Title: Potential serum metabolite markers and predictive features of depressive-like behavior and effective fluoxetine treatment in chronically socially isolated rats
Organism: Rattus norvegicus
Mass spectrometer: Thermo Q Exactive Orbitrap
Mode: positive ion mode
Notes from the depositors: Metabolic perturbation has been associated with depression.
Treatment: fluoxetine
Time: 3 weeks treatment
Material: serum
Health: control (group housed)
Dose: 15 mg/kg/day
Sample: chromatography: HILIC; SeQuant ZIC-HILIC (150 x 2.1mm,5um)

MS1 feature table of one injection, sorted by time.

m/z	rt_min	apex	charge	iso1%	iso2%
234.2058	5.37	2.1e5	-	-	-
162.0757	5.37	8.3e4	-	-	-
156.0652	5.37	5.9e4	-	-	-
338.3407	5.37	5.5e4	-	-	-
205.0501	5.37	4.9e4	-	-	-
453.2042	5.37	3.6e4	-	-	-
196.1692	5.37	3.4e4	-	-	-
206.1019	5.37	2.5e4	-	-	-
296.0425	5.37	2.4e4	-	-	-
230.0453	5.37	2.4e4	-	-	-
158.1172	5.43	4.4e5	-	-	-
254.1104	5.43	1.6e5	-	-	-
378.3203	5.43	1.3e5	-	-	-
165.0577	5.43	6.1e4	-	-	-
538.4816	5.43	6.0e4	-	-	-
160.1329	5.43	5.9e4	-	-	-
318.2266	5.43	5.5e4	-	-	-
100.0391	5.43	4.4e4	-	-	-
557.1378	5.43	4.2e4	-	-	-
582.2890	5.43	3.8e4	-	-	-
191.0447	5.43	3.6e4	-	-	-
230.0113	5.43	3.0e4	-	-	-
178.0495	5.43	2.7e4	-	-	-
128.1431	5.43	2.5e4	-	-	-
223.1436	5.43	2.1e4	-	-	-
329.1267	5.48	3.6e5	1	13	-
512.4664	5.48	2.4e5	1	38	-
165.0907	5.48	1.8e4	-	-	-
232.1286	5.54	1.5e6	1	10	-
245.0761	5.54	9.2e5	1	10	-
281.1058	5.54	9.1e5	1	11	4
215.1022	5.54	5.4e5	1	8	-
173.0917	5.54	2.6e5	-	-	-
489.1452	5.54	2.5e5	-	-	-
145.0492	5.54	2.2e5	-	-	-
242.0321	5.54	1.9e5	-	-	-
127.0863	5.54	1.7e5	-	-	-
510.4506	5.54	1.7e5	1	31	-
267.0579	5.54	1.4e5	-	-	-
394.1697	5.54	1.1e5	-	-	-
503.1277	5.54	8.7e4	-	-	-
215.1387	5.54	7.1e4	-	-	-
154.0607	5.54	5.9e4	-	-	-
511.1276	5.54	5.7e4	-	-	-
262.1026	5.54	5.6e4	-	-	-
550.3910	5.54	5.6e4	-	-	-
559.1746	5.54	5.5e4	-	-	-
213.1229	5.54	4.9e4	-	-	-
293.1116	5.54	4.2e4	-	-	-
268.9694	5.54	3.4e4	-	-	-
207.1123	5.54	3.1e4	-	-	-
224.0584	5.54	2.3e4	-	-	-
258.2057	5.54	2.2e4	-	-	-
200.1640	5.59	2.9e5	-	-	-
225.0059	5.59	2.3e5	-	-	-
180.0651	5.59	2.2e5	-	-	-
128.0703	5.59	2.0e5	-	-	-
585.2693	5.59	1.9e5	1	39	-
208.0637	5.59	1.7e5	-	-	-
278.2318	5.59	9.7e4	-	-	-
484.4346	5.59	9.7e4	-	-	-
257.1123	5.59	4.2e4	-	-	-
259.0586	5.59	3.4e4	-	-	-
479.2194	5.59	3.2e4	-	-	-
197.0917	5.59	2.8e4	-	-	-
186.0757	5.59	2.3e4	-	-	-
306.0996	5.59	2.0e4	-	-	-
448.3409	5.65	1.5e6	1	27	-
162.0546	5.65	1.1e6	1	10	-
170.1171	5.65	2.8e5	-	-	-
126.0217	5.65	1.7e5	-	-	-
263.0866	5.65	9.3e4	-	-	-
182.0479	5.65	9.2e4	-	-	-
294.1266	5.65	8.6e4	-	-	-
222.1846	5.65	7.4e4	-	-	-
263.9930	5.65	6.2e4	-	-	-
250.0374	5.65	5.9e4	-	-	-
240.1951	5.65	5.8e4	-	-	-
184.0365	5.65	5.2e4	-	-	-
106.0522	5.65	5.1e4	-	-	-
604.2731	5.65	4.9e4	-	-	-
202.1070	5.65	4.1e4	-	-	-
204.0296	5.65	3.9e4	-	-	-
144.0440	5.65	3.6e4	-	-	-
202.0527	5.65	3.3e4	-	-	-
191.1022	5.65	3.3e4	-	-	-
86.0233	5.65	3.1e4	-	-	-
332.1121	5.65	2.9e4	-	-	-
89.0707	5.65	2.7e4	-	-	-
99.0632	5.65	2.7e4	-	-	-
277.2002	5.65	2.0e4	-	-	-
233.1126	5.71	6.9e5	1	8	-
123.0914	5.71	3.2e5	-	-	-
454.3879	5.71	2.8e5	1	28	-
456.4038	5.71	1.7e5	1	34	-
111.0914	5.71	1.2e5	-	-	-
450.3566	5.71	8.7e4	1	37	-
151.0962	5.71	5.4e4	-	-	-
82.0526	5.71	5.2e4	-	-	-
212.1487	5.71	4.5e4	-	-	-
280.0477	5.71	3.3e4	-	-	-
172.0422	5.71	3.3e4	-	-	-
600.4603	5.71	3.3e4	-	-	-
137.0456	5.71	3.2e4	-	-	-
178.1222	5.71	3.1e4	-	-	-
200.1276	5.71	3.1e4	-	-	-
292.1192	5.71	2.9e4	-	-	-
127.1227	5.71	2.4e4	-	-	-
115.0752	5.71	2.3e4	-	-	-
226.1642	5.71	2.0e4	-	-	-
538.2793	5.71	2.0e4	-	-	-
163.0862	5.76	6.2e5	-	-	-
182.1536	5.76	5.4e5	-	-	-
452.3722	5.76	2.7e5	1	29	-
146.0597	5.76	1.6e5	-	-	-
310.1292	5.76	1.5e5	-	-	-
83.0520	5.76	8.5e4	-	-	-
177.1382	5.76	7.7e4	-	-	-
516.2974	5.76	7.3e4	1	35	-
134.0267	5.76	6.2e4	-	-	-
152.1067	5.76	5.9e4	-	-	-
498.2873	5.76	4.5e4	-	-	-
201.1675	5.76	3.9e4	-	-	-
246.2055	5.76	3.2e4	-	-	-
440.3718	5.76	3.1e4	-	-	-
191.0770	5.82	1.4e6	-	-	-
213.0589	5.82	5.9e5	-	-	-
533.3240	5.82	3.1e5	1	34	-
148.0713	5.82	1.6e5	-	-	-
131.0448	5.82	1.2e5	-	-	-
480.2764	5.82	7.9e4	1	35	-
283.1608	5.82	2.0e4	-	-	-
210.0756	5.87	1.0e6	1	10	-
88.0391	5.87	7.6e5	-	-	-
84.0572	5.87	6.3e5	-	-	-
414.3565	5.87	5.5e5	1	30	-
338.1651	5.87	5.0e5	-	-	-
127.0499	5.87	4.8e5	-	-	-
350.1198	5.87	1.9e5	1	16	-
412.3406	5.87	1.7e5	-	-	-
208.0964	5.87	1.0e5	-	-	-
85.0275	5.87	8.5e4	-	-	-
162.0909	5.87	7.1e4	-	-	-
144.0805	5.87	4.8e4	-	-	-
337.1616	5.87	3.9e4	-	-	-
114.1275	5.87	3.2e4	-	-	-
168.1378	5.87	2.7e4	-	-	-
108.0679	5.93	3.8e5	-	-	-
422.3248	5.93	2.6e5	-	-	-
94.0523	5.93	2.6e5	1	10	-
209.1279	5.93	6.2e4	-	-	-
238.1112	5.93	6.0e4	-	-	-
249.1334	5.93	6.0e4	-	-	-
135.0913	5.93	4.0e4	-	-	-
196.1328	5.93	4.0e4	-	-	-
85.0265	5.93	3.9e4	-	-	-
139.1226	5.93	2.9e4	-	-	-
420.3307	5.93	2.4e4	-	-	-
181.1331	5.93	1.9e4	-	-	-
396.3096	5.99	7.3e5	1	17	-
147.0913	5.99	6.4e5	-	-	-
386.3252	5.99	5.3e5	1	25	-
181.0789	5.99	2.7e5	-	-	-
394.2938	5.99	2.5e5	-	-	-
63.2739	5.99	2.3e5	-	-	-
531.3083	5.99	2.0e5	-	-	-
235.0891	5.99	1.4e5	-	-	-
514.2816	5.99	1.1e5	-	-	-
171.0912	5.99	7.8e4	-	-	-
83.0396	5.99	6.9e4	-	-	-
165.0466	5.99	5.6e4	-	-	-
384.3093	5.99	5.4e4	-	-	-
792.5712	5.99	4.0e4	-	-	-
141.0656	5.99	3.3e4	-	-	-
294.2264	5.99	3.1e4	-	-	-
139.0863	5.99	2.5e4	-	-	-
226.0115	5.99	2.4e4	-	-	-
369.4273	5.99	2.3e4	-	-	-
103.0630	5.99	2.1e4	-	-	-
219.0970	6.04	1.5e6	1	9	-
130.0496	6.04	3.7e5	-	-	-
139.0499	6.04	2.0e5	-	-	-
185.0705	6.04	1.9e5	-	-	-
184.0600	6.04	1.7e5	-	-	-
146.1172	6.04	1.5e5	-	-	-
163.0498	6.04	1.2e5	-	-	-
154.1222	6.04	7.1e4	-	-	-
140.0339	6.04	6.7e4	-	-	-
171.0760	6.04	4.6e4	-	-	-
144.9848	6.04	2.6e4	-	-	-
285.3338	6.04	2.2e4	-	-	-
368.2785	6.10	9.3e5	1	24	-
276.1434	6.10	8.7e5	1	11	-
303.0701	6.10	5.6e5	1	14	-
174.1121	6.10	4.7e5	-	-	-
118.1224	6.10	2.7e5	-	-	-
308.2210	6.10	2.5e5	-	-	-
325.0520	6.10	2.4e5	1	15	-
230.1382	6.10	1.3e5	-	-	-
124.0755	6.10	5.5e4	-	-	-
